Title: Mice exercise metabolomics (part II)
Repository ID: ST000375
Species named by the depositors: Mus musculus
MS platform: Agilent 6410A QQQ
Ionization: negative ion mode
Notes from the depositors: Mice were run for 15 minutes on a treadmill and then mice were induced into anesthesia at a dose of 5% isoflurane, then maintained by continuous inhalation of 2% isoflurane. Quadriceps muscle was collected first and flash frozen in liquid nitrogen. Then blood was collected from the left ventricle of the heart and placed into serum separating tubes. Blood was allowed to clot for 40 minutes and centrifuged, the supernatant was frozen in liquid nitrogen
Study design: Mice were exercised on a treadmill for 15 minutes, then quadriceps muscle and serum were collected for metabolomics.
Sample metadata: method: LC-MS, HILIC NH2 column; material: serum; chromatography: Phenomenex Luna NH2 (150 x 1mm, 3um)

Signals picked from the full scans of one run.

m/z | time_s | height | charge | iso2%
195.042 | 1693 | 9.7e2 | - | -
230.993 | 1693 | 8.9e2 | - | -
176.052 | 1694 | 3.2e3 | - | -
234.930 | 1694 | 2.6e3 | - | -
209.075 | 1694 | 1.4e3 | - | -
313.916 | 1694 | 9.5e2 | - | -
234.006 | 1694 | 8.8e2 | - | -
380.982 | 1694 | 8.3e2 | - | -
503.279 | 1695 | 9.4e2 | - | -
271.088 | 1696 | 8.6e2 | - | -
225.087 | 1696 | 8.3e2 | - | -
415.182 | 1697 | 8.7e2 | - | -
256.243 | 1698 | 1.6e3 | - | -
289.916 | 1698 | 1.0e3 | - | -
241.224 | 1698 | 8.2e2 | - | -
276.937 | 1699 | 9.1e2 | - | -
515.283 | 1699 | 8.1e2 | - | -
199.175 | 1700 | 1.1e3 | - | -
275.113 | 1700 | 9.0e2 | - | -
233.048 | 1701 | 8.3e2 | - | -
694.954 | 1702 | 8.4e2 | - | -
199.810 | 1703 | 1.2e3 | - | -
334.150 | 1703 | 8.1e2 | - | -
212.936 | 1704 | 8.7e2 | - | -
199.177 | 1705 | 1.4e3 | - | -
345.097 | 1705 | 9.8e2 | - | -
162.845 | 1705 | 8.2e2 | - | -
209.942 | 1707 | 1.8e3 | - | -
329.098 | 1707 | 8.5e2 | - | -
209.071 | 1708 | 1.5e3 | - | -
195.038 | 1708 | 1.0e3 | - | -
121.033 | 1708 | 9.7e2 | - | -
284.271 | 1708 | 8.3e2 | - | -
256.240 | 1709 | 1.5e3 | - | -
115.083 | 1709 | 1.4e3 | - | -
171.144 | 1710 | 2.2e3 | - | -
234.928 | 1711 | 2.4e3 | - | -
257.822 | 1711 | 1.4e3 | - | -
136.893 | 1711 | 8.3e2 | - | -
227.205 | 1712 | 1.8e3 | - | -
503.273 | 1712 | 8.7e2 | - | -
195.815 | 1713 | 1.5e3 | - | -
297.824 | 1713 | 1.1e3 | - | -
177.046 | 1714 | 1.8e3 | - | -
280.989 | 1714 | 1.0e3 | - | -
196.911 | 1715 | 1.3e3 | - | -
121.036 | 1715 | 9.2e2 | - | -
174.062 | 1716 | 1.1e3 | - | -
230.990 | 1716 | 9.5e2 | - | -
332.918 | 1716 | 8.4e2 | - | -
129.095 | 1716 | 8.1e2 | - | -
501.270 | 1716 | 8.0e2 | - | -
136.941 | 1717 | 2.6e3 | - | -
248.052 | 1717 | 1.7e3 | - | -
257.826 | 1717 | 1.4e3 | - | -
253.024 | 1717 | 9.7e2 | - | -
212.936 | 1717 | 9.3e2 | - | -
235.188 | 1718 | 1.5e3 | - | -
250.987 | 1720 | 1.0e3 | - | -
234.008 | 1720 | 1.0e3 | - | -
271.165 | 1720 | 8.7e2 | - | -
211.937 | 1721 | 9.1e2 | - | -
341.037 | 1721 | 8.5e2 | - | -
193.059 | 1722 | 2.4e3 | 1 | -
214.919 | 1722 | 1.1e3 | - | -
257.932 | 1722 | 9.6e2 | - | -
330.982 | 1722 | 8.9e2 | - | -
270.944 | 1722 | 8.8e2 | - | -
263.059 | 1723 | 1.4e3 | - | -
129.096 | 1723 | 1.1e3 | - | -
377.091 | 1724 | 8.2e2 | - | -
289.911 | 1725 | 9.0e2 | - | -
316.065 | 1725 | 8.2e2 | - | -
235.185 | 1727 | 1.3e3 | - | -
160.847 | 1727 | 8.2e2 | - | -
208.076 | 1728 | 2.6e3 | - | -
299.824 | 1728 | 1.0e3 | - | -
350.862 | 1728 | 8.8e2 | - | -
263.058 | 1729 | 1.3e3 | - | -
219.850 | 1729 | 1.0e3 | - | -
325.024 | 1730 | 2.4e3 | - | -
287.917 | 1730 | 1.7e3 | - | -
274.057 | 1730 | 1.5e3 | - | -
275.107 | 1730 | 9.5e2 | - | -
257.928 | 1730 | 8.1e2 | - | -
329.099 | 1731 | 9.2e2 | - | -
230.989 | 1732 | 9.0e2 | - | -
214.918 | 1733 | 1.3e3 | - | -
272.889 | 1734 | 1.7e3 | - | -
235.187 | 1735 | 1.6e3 | - | -
332.922 | 1735 | 1.0e3 | - | -
155.951 | 1735 | 9.0e2 | - | -
171.144 | 1736 | 2.3e3 | - | -
121.033 | 1736 | 1.0e3 | - | -
230.993 | 1736 | 9.0e2 | - | -
276.939 | 1736 | 8.5e2 | - | -
494.973 | 1736 | 8.3e2 | - | -
329.096 | 1737 | 1.1e3 | - | -
257.932 | 1737 | 1.1e3 | - | -
265.153 | 1740 | 2.2e3 | - | -
